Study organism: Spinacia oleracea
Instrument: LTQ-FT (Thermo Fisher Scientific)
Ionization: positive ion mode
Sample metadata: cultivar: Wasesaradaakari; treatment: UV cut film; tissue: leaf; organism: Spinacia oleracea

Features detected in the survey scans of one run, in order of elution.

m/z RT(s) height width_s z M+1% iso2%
394.916 1877 1.2e4 14 - - -
1105.724 1877 1.2e4 9 - - -
996.157 1877 1.2e4 11 - - -
425.292 1877 1.2e4 9 - - -
827.466 1877 1.2e4 11 3 185 -
502.613 1877 1.2e4 14 - - -
1002.755 1878 1.3e4 19 - - -
502.589 1878 1.2e4 37 - - -
460.710 1878 1.1e4 42 - - -
1240.442 1878 1.1e4 14 2 230 -
539.600 1878 8.2e3 75 - - -
269.803 1878 8.2e3 92 - - -
541.282 1880 2.1e4 25 - - -
827.965 1880 1.3e4 21 2 58 -
394.902 1880 1.2e4 37 - - -
1003.154 1880 1.1e4 16 - - -
269.804 1880 8.8e3 63 - - -
1002.554 1882 1.5e4 18 - - -
552.865 1882 1.5e4 18 - - -
394.906 1882 1.3e4 32 - - -
460.718 1882 1.2e4 14 - - -
502.605 1882 1.2e4 40 - - -
921.414 1882 1.2e4 28 - - -
425.279 1882 1.1e4 19 - - -
996.357 1882 1.1e4 7 - - -
368.578 1882 8.2e3 25 - - -
1002.356 1882 8.1e3 19 - - -
614.283 1884 1.9e4 18 - - -
921.398 1885 1.3e4 14 - - -
394.895 1885 1.1e4 26 - - -
381.036 1887 1.3e4 113 - - -
394.896 1890 9.7e3 26 - - -
460.710 1890 8.9e3 10 - - -
308.001 1892 1.6e4 16 - - -
614.293 1892 1.5e4 16 - - -
460.724 1892 8.0e3 35 - - -
308.001 1899 1.3e4 12 1 23 -
552.828 1901 1.4e4 12 - - -
394.880 1901 1.0e4 9 - - -
502.574 1901 9.6e3 7 - - -
1105.627 1901 9.6e3 21 - - -
309.998 1903 1.5e4 35 - - -
691.028 1903 1.3e4 16 - - -
789.742 1903 1.2e4 19 - - -
425.254 1903 9.0e3 14 - - -
747.289 1908 9.7e3 9 - - -
731.294 1908 9.4e3 7 - - -
828.424 1910 2.2e4 9 1 36 -
614.264 1910 2.0e4 12 - - -
394.888 1910 1.3e4 7 - - -
425.265 1910 1.3e4 9 - - -
368.562 1910 8.3e3 9 - - -
691.042 1912 1.8e4 12 - - -
812.402 1912 1.7e4 7 - - -
789.754 1912 1.2e4 18 - - -
552.832 1912 1.2e4 7 - - -
1105.653 1912 1.1e4 18 - - -
921.381 1912 1.1e4 9 - - -
649.344 1912 1.0e4 7 - - -
394.883 1912 8.8e3 12 - - -
502.575 1912 8.6e3 7 - - -
425.258 1912 8.3e3 30 - - -
308.001 1914 1.6e4 18 - - -
552.849 1915 1.6e4 38 - - -
818.411 1915 8.7e3 16 - - -
368.567 1915 8.4e3 20 - - -
552.867 1917 1.1e4 27 - - -
378.030 1917 8.3e3 48 - - -
541.282 1921 2.4e4 30 - - -
691.056 1921 2.0e4 27 - - -
789.775 1921 1.4e4 16 - - -
551.854 1922 1.2e4 165 - - -
470.358 1924 8.5e3 15 - - -
614.248 1926 1.7e4 11 - - -
394.882 1926 8.9e3 11 - - -
713.173 1926 8.5e3 9 - - -
789.741 1928 1.4e4 11 - - -
1004.280 1928 1.3e4 19 - - -
1004.029 1928 1.3e4 15 2 84 -
236.183 1928 1.1e4 20 - - -
1339.101 1930 2.0e4 20 1 31 -
1339.434 1930 1.4e4 13 - - -
1382.091 1930 1.1e4 24 - - -
425.276 1930 9.8e3 17 - - -
460.720 1930 9.1e3 18 - - -
803.260 1932 2.1e4 24 1 52 -
425.271 1932 1.0e4 17 - - -
1339.769 1932 8.9e3 13 - - -
368.570 1932 8.3e3 40 - - -
804.063 1934 2.1e4 22 - - -
614.277 1934 1.9e4 27 - - -
691.067 1934 1.8e4 27 - - -
789.780 1934 1.4e4 9 - - -
552.856 1934 1.4e4 24 - - -
502.594 1934 1.1e4 24 - - -
460.713 1934 9.7e3 42 - - -
1338.099 1934 9.3e3 20 3 244 -
552.830 1937 1.7e4 13 - - -
691.041 1939 2.1e4 9 - - -
789.760 1939 1.6e4 28 - - -
